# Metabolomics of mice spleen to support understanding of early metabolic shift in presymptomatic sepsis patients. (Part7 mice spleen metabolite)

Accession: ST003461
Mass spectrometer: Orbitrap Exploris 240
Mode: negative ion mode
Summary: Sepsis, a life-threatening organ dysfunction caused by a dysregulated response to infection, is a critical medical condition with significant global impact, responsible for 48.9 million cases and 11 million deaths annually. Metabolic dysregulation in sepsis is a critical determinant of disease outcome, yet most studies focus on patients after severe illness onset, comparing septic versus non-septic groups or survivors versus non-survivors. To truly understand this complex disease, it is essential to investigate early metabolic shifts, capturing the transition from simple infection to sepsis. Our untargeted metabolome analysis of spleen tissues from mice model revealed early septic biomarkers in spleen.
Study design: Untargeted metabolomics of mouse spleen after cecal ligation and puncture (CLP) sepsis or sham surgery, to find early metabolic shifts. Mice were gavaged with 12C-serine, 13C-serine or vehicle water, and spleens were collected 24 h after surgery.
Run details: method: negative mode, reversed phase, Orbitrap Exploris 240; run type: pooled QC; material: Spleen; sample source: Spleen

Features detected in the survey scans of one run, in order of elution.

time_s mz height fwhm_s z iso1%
432 169.925 9.2e4 22 - -
432 203.886 8.9e4 19 - -
432 157.899 7.0e4 21 - -
432 163.847 6.1e4 13 - -
432 129.867 6.0e4 17 - -
432 217.866 3.8e5 21 - -
432 127.870 3.8e5 21 - -
432 213.915 1.6e5 20 - -
432 234.924 1.4e5 23 - -
432 157.872 1.3e5 50 - -
432 205.840 1.1e5 19 - -
432 148.879 1.0e5 17 - -
432 133.907 6.7e4 11 - -
432 219.863 6.2e4 19 - -
432 158.908 5.9e4 23 - -
432 279.905 5.6e4 15 - -
433 211.918 4.9e5 28 - -
433 167.928 2.3e5 34 - -
433 201.889 1.4e5 21 - -
433 197.890 9.6e4 23 - -
433 238.875 8.8e4 21 - -
433 289.934 6.9e4 25 - -
433 223.902 6.5e4 24 - -
433 303.913 6.3e4 22 - -
433 233.861 5.5e4 15 - -
434 149.887 1.4e5 23 - -
434 248.904 9.9e4 23 - -
434 211.098 1.5e5 3 1 15
434 183.005 1.4e5 3 - -
434 249.957 6.3e4 3 - -
434 136.863 5.9e4 15 - -
436 611.414 4.2e5 3 1 35
436 301.932 2.6e5 3 - -
436 101.934 1.3e5 32 - -
436 289.906 1.0e5 3 - -
436 247.963 8.8e4 3 - -
436 249.032 8.0e4 3 - -
436 291.903 7.3e4 3 - -
436 390.240 6.4e4 3 - -
436 322.941 9.2e4 3 - -
